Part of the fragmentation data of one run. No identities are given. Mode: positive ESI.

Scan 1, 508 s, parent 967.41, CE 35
strong (>30%): 902.8527
medium (5-30%): 958.6887

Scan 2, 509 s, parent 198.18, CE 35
strong (>30%): 82.9671 96.9589 100.0014 107.0345 114.0821 156.9332 163.1292 180.0813 192.0205
medium (5-30%): 79.1014 81.0672 93.0143 125.0652 139.1719 156.1961 180.9054 182.8581 186.2244

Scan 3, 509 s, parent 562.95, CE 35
strong (>30%): 513.3098 544.5772 553.2934 554.0483
medium (5-30%): 526.9335 534.1513

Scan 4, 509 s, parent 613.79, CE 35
strong (>30%): 358.1873 533.1027 541.0931 572.5146
medium (5-30%): 602.4409

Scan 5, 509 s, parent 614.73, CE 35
strong (>30%): 578.5634 603.8038
medium (5-30%): 478.3779

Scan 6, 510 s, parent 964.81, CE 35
strong (>30%): 456.2219 521.4540 783.5414 907.2223

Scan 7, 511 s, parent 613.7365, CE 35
strong (>30%): 540.8132 592.9750
medium (5-30%): 482.2776

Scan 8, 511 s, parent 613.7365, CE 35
strong (>30%): 178.0015 297.3220 546.1703 578.3189
medium (5-30%): 320.2991 358.0983 542.2857

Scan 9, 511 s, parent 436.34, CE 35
strong (>30%): 391.0837
medium (5-30%): 254.7976

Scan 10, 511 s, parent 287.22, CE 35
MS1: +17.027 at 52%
strong (>30%): 158.0957 242.2633 246.1420 259.0560 263.7146 269.0107 275.7620
medium (5-30%): 129.9969 186.8985 249.1438

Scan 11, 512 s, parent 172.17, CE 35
strong (>30%): 130.9620 166.1019
medium (5-30%): 126.0877 154.0037
weak (<5%): 144.1376

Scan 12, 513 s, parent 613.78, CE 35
strong (>30%): 557.0747 572.6440

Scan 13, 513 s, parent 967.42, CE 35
strong (>30%): 288.0947 794.0446

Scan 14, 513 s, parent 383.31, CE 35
strong (>30%): 239.0619 264.9571 323.0610 325.0633
medium (5-30%): 108.8450 162.8873 263.9041 337.0681 341.8736 365.4417

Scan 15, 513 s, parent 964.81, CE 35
strong (>30%): 423.2713

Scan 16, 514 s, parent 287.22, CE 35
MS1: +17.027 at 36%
strong (>30%): 124.9634 224.9583 259.1606 278.2683
medium (5-30%): 154.9304 160.8408 174.9255 212.8870 224.2390 246.1356 260.0682

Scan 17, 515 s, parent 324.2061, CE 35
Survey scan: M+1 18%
strong (>30%): 268.1309

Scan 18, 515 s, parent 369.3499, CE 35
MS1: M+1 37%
strong (>30%): 147.0729 161.0533 177.0611 179.1585 188.9626 190.9971 203.1951 205.1797 215.1590 229.2762 233.1595 243.1234 257.2578 271.2262 273.2961 287.2322 327.2808 328.3097

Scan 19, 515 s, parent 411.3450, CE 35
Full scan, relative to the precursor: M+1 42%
strong (>30%): 239.4135 370.0058 387.8372 393.5609

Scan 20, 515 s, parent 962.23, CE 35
strong (>30%): 953.4768

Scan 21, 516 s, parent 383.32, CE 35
strong (>30%): 239.0026 263.1852 364.9504
medium (5-30%): 123.1068 137.0500 154.8973 164.8755 182.9677 198.0474 210.9870 212.8045 291.0265 293.2197 301.2856 325.2609 342.3351 357.1016 372.1900

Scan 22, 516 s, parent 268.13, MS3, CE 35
strong (>30%): 212.0754
medium (5-30%): 252.2128

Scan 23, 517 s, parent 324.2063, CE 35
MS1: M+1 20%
strong (>30%): 268.2201
weak (<5%): 212.2396

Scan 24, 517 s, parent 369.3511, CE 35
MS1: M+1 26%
strong (>30%): 149.1830 161.0274 189.0487 203.1122 233.1375 243.3031 257.3123 285.2047 287.1868 313.1243 327.1620
medium (5-30%): 133.0733 135.1323 147.1107 175.1892 187.1379 217.0545 241.2976

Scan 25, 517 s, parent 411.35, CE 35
strong (>30%): 239.1237 370.0622
medium (5-30%): 123.0710 165.1966 183.1576 203.2435 211.0819 220.9436 266.0203 267.1783 273.0756 315.3559 365.3342 369.3674 370.9413 375.2014

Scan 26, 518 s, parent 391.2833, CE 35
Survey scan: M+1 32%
strong (>30%): 148.9356 149.9761 167.9739 279.1755 279.9848
medium (5-30%): 166.9397 260.1345 262.0102 310.0504 332.9958 356.0625 361.1795 383.7099
weak (<5%): 217.2123 320.3472 346.2550

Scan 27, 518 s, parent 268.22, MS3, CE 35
strong (>30%): 212.0590
medium (5-30%): 252.1562

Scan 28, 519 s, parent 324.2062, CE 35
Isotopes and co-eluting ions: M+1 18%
strong (>30%): 268.1720
weak (<5%): 212.0430

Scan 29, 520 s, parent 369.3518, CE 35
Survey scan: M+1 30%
strong (>30%): 133.0262 135.1788 161.1052 189.2107 233.2109 260.9556 273.2949 285.3093 287.3119 313.3684 327.1894 328.3174 346.2659
medium (5-30%): 147.0766 203.1190 215.2460 247.1971 259.1715

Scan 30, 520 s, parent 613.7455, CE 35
strong (>30%): 550.6105 568.7855 577.2991 587.5832
medium (5-30%): 459.3517 595.3442

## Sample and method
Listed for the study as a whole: food metagenome, blank sample
Acquired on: LTQ-FT (Thermo Fisher Scientific)
Run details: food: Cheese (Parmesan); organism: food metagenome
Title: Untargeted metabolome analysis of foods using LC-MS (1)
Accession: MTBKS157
